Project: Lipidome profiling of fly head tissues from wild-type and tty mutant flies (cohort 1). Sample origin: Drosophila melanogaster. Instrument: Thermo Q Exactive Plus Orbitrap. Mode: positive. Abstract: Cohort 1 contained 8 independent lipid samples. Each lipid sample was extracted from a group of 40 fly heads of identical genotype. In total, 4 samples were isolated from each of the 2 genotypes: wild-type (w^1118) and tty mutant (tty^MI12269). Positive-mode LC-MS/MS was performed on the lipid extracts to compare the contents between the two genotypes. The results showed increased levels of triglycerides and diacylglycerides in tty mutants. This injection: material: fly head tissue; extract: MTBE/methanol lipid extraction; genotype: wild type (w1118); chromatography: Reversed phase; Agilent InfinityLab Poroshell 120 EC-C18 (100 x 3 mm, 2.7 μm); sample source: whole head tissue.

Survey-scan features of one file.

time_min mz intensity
15.23 327.008 1.3e5
15.23 934.807 1.0e5
15.24 685.186 2.5e5
15.24 441.385 2.2e5
15.24 804.707 1.8e5
15.24 740.640 1.6e5
15.24 591.947 1.5e5
15.24 684.039 1.4e5
15.24 435.084 9.5e4
15.25 724.717 1.8e5
15.25 363.228 1.3e5
15.25 710.034 1.0e5
15.26 892.797 2.5e5
15.26 909.794 1.5e5
15.26 460.363 1.3e5
15.26 308.280 1.2e5
15.26 826.820 1.1e5
15.26 459.424 9.8e4
15.27 893.800 2.3e5
15.27 819.726 1.8e5
15.27 711.232 1.7e5
15.28 797.732 4.5e5
15.28 594.944 2.1e5
15.28 760.220 1.3e5
15.29 807.690 3.6e5
15.29 766.655 1.7e5
15.30 751.656 2.1e5
15.30 693.602 2.1e5
15.30 682.745 1.3e5
15.30 710.022 1.3e5
15.30 493.408 1.5e5
15.30 786.601 1.4e5
15.30 454.397 1.3e5
15.31 703.585 2.6e5
15.31 787.663 2.4e5
15.31 566.624 1.8e5
15.31 611.598 1.4e5
15.31 778.655 1.3e5
15.31 432.885 1.1e5
15.31 344.157 1.1e5
